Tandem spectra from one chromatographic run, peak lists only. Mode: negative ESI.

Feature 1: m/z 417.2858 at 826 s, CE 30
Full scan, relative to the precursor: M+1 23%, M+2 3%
52.1716:32 58.8912:31 60.4349:29 68.1694:79 68.1740:70 97.4382:96 172.6966:31 216.5895:34 281.2490:100

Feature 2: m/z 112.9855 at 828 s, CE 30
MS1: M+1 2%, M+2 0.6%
50.9630:14 67.9720:100 90.8829:14 110.9497:13

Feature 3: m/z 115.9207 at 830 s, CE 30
68.3550:100 68.8857:20 69.6221:28 97.4406:50

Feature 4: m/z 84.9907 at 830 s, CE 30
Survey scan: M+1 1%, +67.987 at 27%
68.4061:81 68.4098:100 69.1129:37 73.0681:35 76.4002:35

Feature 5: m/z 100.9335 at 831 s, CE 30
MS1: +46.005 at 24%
76.1084:97 86.9705:100

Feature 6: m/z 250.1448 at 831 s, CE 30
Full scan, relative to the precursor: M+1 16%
250.0903:1 250.1446:100 250.1986:1

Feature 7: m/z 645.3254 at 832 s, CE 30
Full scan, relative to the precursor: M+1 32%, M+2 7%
78.9589:83 96.9693:8 152.9958:31 171.0063:77 553.2781:7 645.3245:100

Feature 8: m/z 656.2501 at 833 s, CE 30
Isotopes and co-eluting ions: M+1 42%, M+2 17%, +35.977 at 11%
68.0313:39 72.9389:6 121.0294:7 171.1521:7 196.0386:7 229.7830:7 255.7959:6 279.1468:7 432.8782:6 656.2499:100

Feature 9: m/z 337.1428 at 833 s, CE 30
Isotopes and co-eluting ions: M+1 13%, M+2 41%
67.8987:100 77.2214:16 97.4401:69 111.2481:15 141.5630:13 165.0092:14

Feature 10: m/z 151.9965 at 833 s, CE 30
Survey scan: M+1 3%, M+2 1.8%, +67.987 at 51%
59.4794:37 61.0052:39 61.7786:40 69.5823:72 84.9905:100 97.4418:58 125.2809:40

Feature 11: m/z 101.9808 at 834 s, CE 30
57.4565:20 68.1028:100 97.4388:92

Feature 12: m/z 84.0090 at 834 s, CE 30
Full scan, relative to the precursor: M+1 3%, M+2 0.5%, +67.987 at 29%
68.6332:43 68.6366:100

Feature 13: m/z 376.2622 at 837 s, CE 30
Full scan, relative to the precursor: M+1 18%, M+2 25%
135.1763:47 152.0177:50 215.0522:47 278.7968:55 280.9980:49 312.1096:47 376.2585:100

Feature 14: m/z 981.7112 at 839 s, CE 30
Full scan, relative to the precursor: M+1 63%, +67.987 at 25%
107.1294:24 283.2640:48 299.2604:64 309.9646:21 397.1344:49 404.9297:22 430.6580:26 496.1518:24 681.4031:100 772.5591:27

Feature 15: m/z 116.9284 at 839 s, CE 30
77.7393:98 102.6048:91 109.3551:100

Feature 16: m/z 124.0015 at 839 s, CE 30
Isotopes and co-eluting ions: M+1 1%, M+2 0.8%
53.0190:97 62.4787:90 70.6859:94 71.6323:96 95.9691:100

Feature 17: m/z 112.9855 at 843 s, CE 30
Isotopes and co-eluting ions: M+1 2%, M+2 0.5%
71.7842:92 76.7400:100 91.1116:78 92.8459:89

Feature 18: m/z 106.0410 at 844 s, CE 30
51.6434:38 66.5122:34 68.6453:81 68.6491:87 76.4112:38 79.0443:38 94.8837:42 95.6312:35 97.4402:100 99.8942:37

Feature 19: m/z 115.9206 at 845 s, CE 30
63.5481:21 67.8520:48 67.8560:100 69.0771:18 82.2010:19 97.4408:76

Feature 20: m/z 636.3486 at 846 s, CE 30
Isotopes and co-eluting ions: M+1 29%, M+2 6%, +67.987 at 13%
112.9855:100

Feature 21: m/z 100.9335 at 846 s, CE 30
60.0698:100 69.8745:95 82.0244:98

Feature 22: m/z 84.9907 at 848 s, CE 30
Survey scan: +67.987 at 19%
61.7731:100 63.7792:91

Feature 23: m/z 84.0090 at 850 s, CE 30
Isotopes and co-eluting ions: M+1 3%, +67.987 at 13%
51.5299:11 53.4795:11 65.3108:10 66.7611:11 67.8441:100 68.8915:11 70.6291:10 76.2749:10 81.3063:11

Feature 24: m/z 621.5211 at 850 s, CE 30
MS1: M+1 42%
84.0090:100 153.9772:7 163.1880:8 408.8127:10

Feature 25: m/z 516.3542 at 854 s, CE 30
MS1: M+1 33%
52.3458:11 70.6890:13 84.0091:100 85.4457:11 95.2300:12 97.2081:11 280.1342:12 495.0935:12

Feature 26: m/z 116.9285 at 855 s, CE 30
55.5143:16 64.9133:16 68.0641:100 77.7377:15 97.4416:43 102.2448:17

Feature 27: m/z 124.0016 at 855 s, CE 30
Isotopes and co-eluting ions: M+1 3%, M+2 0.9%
55.6940:54 69.5841:100 84.5812:53 90.8391:51 97.4416:97 97.5882:49

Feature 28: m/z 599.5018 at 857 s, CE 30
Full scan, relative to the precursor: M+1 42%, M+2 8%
61.9883:100 464.3136:4

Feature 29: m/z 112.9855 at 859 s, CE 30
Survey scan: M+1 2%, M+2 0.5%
63.2741:96 90.8638:96 92.2534:100

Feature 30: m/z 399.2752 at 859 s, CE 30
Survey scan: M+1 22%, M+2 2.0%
50.9072:22 57.3440:17 68.2634:100 73.1940:21 86.5534:19 97.4414:58 97.4699:21 105.9731:19 317.5649:24 362.7941:24

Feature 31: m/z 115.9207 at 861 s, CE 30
66.6587:100 108.5956:90

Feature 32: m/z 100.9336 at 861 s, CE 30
50.9158:99 71.3500:98 85.0749:100

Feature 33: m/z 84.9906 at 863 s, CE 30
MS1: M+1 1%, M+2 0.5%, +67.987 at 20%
69.2486:79 70.5227:100

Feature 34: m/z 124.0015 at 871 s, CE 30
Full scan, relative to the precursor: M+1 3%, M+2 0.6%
51.8146:85 70.3877:100 78.4354:96 79.9500:85 108.5948:99

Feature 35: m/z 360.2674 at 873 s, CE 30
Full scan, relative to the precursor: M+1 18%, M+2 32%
97.2644:83 106.4873:83 116.4146:86 117.1150:88 122.4069:88 134.8939:89 175.5530:86 193.4563:100

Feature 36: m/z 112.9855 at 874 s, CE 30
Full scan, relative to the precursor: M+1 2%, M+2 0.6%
68.0256:52 68.0296:99 71.5483:20 97.4398:100

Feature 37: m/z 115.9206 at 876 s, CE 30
68.0307:100 97.4381:59 97.4437:21

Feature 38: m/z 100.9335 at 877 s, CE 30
53.4182:86 60.3908:93 62.7688:100 68.8136:86

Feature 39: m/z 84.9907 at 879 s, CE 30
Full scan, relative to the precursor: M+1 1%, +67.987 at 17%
50.9860:62 62.5743:64 70.5245:100

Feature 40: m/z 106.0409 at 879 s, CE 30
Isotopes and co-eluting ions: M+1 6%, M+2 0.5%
51.5977:28 52.1198:30 59.7825:32 66.0805:33 68.6179:100 68.6215:63 97.4385:78 97.4439:33

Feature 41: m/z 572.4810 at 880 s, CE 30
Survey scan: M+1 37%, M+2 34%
67.8855:60 67.8924:100 103.0360:41 302.9208:52 429.2028:54 572.4800:75

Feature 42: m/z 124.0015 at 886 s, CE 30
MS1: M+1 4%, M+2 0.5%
58.4543:80 66.6251:83 67.4969:100 74.1372:80 77.7934:80 97.4420:91

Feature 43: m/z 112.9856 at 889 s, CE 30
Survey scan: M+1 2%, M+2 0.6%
59.6267:77 60.6162:100 70.6701:67 73.8300:72 86.0009:79 90.0704:85 93.1644:78 110.4612:76

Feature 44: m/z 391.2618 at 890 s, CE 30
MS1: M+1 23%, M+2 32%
68.4233:55 70.6969:79 159.5339:74 255.2344:100

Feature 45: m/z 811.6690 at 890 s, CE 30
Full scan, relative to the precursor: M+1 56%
455.3525:100 456.3558:21

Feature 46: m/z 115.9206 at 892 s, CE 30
82.4608:84 89.9657:80 112.1383:100

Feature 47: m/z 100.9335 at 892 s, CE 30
89.2171:90 89.2225:100 92.5641:87

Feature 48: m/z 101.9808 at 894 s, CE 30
56.6645:87 79.2352:100 92.9820:83 94.5023:86

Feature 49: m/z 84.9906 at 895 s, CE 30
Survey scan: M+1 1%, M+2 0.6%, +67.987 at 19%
58.2352:95 58.9151:100 59.0106:96 81.3522:94

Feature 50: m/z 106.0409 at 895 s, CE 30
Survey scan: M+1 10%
50.4700:21 52.1385:27 54.3454:26 65.2052:25 68.4943:100 76.6021:23 76.8820:22 97.4364:32 97.4417:56 98.7545:22

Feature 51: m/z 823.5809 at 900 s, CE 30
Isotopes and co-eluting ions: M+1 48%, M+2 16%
279.2327:100 280.2367:13 515.3235:8

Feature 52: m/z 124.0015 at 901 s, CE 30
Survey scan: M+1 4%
106.8416:91 110.1074:100 117.4230:91

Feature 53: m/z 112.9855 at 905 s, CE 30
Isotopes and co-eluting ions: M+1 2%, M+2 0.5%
67.9815:86 67.9855:100 71.8843:25 78.0184:26

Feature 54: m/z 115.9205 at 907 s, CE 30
70.4251:92 92.7984:100 106.2323:90

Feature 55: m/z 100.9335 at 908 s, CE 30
50.1429:79 51.0227:100 84.4443:76 90.2214:79

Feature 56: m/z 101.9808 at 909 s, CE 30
66.6082:100 77.9655:92 80.4356:80 82.5142:97 83.3528:91 91.5411:98

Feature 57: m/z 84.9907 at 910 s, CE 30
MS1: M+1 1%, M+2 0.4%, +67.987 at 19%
70.5250:100 70.8689:85 79.2541:80 81.3438:90

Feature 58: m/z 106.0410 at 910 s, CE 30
61.1199:100 61.9757:96

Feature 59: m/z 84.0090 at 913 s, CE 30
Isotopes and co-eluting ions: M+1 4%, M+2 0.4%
57.8969:22 84.0089:100

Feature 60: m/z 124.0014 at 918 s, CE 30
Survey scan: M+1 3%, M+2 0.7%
51.9410:91 81.3316:98 97.1679:100

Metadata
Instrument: Thermo Scientific Q Exactive Plus
